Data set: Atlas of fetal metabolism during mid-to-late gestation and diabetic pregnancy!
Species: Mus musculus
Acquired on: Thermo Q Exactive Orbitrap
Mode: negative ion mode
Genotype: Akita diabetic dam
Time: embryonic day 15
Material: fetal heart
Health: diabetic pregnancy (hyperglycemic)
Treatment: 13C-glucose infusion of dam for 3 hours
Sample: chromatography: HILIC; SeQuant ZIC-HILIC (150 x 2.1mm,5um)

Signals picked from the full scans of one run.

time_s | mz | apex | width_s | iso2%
495 | 217.0823 | 2.9e4 | 40 | -
498 | 334.1251 | 2.1e5 | 22 | -
498 | 176.0436 | 2.0e5 | 22 | -
498 | 156.0290 | 1.9e5 | 22 | -
498 | 174.0083 | 1.1e5 | 22 | -
498 | 145.9985 | 1.1e5 | 25 | -
498 | 132.0069 | 9.8e4 | 16 | -
498 | 174.0499 | 9.2e4 | 16 | -
498 | 357.1062 | 9.1e4 | 19 | -
498 | 174.0996 | 8.7e4 | 22 | -
498 | 174.0547 | 8.4e4 | 13 | -
498 | 132.0388 | 7.6e4 | 19 | -
498 | 174.0235 | 6.8e4 | 16 | -
498 | 272.0537 | 6.1e4 | 19 | -
498 | 182.8977 | 5.5e4 | 116 | -
498 | 133.0168 | 5.2e4 | 22 | -
498 | 484.1307 | 5.1e4 | 13 | -
498 | 220.1463 | 2.6e4 | 200 | -
498 | 196.9979 | 2.2e4 | 25 | -
501 | 329.0598 | 2.0e5 | 16 | -
501 | 174.0126 | 1.6e5 | 13 | -
501 | 448.1332 | 1.5e5 | 16 | -
501 | 133.0261 | 1.4e5 | 22 | -
501 | 441.0790 | 7.8e4 | 19 | -
501 | 174.0726 | 7.3e4 | 19 | -
501 | 631.1991 | 6.4e4 | 16 | -
501 | 264.0406 | 5.9e4 | 22 | -
501 | 470.1145 | 5.9e4 | 13 | -
501 | 272.0886 | 4.4e4 | 16 | -
501 | 247.0388 | 3.6e4 | 16 | -
501 | 134.0526 | 3.1e4 | 16 | -
501 | 196.0217 | 2.7e4 | 16 | -
501 | 185.1539 | 1.9e4 | 81 | -
501 | 290.0991 | 1.7e4 | 13 | -
504 | 343.1172 | 1.8e5 | 19 | -
504 | 300.0485 | 1.8e5 | 22 | -
504 | 384.0778 | 1.6e5 | 22 | -
504 | 131.0338 | 1.4e5 | 25 | -
504 | 132.0687 | 1.3e5 | 22 | -
504 | 265.0675 | 1.1e5 | 16 | -
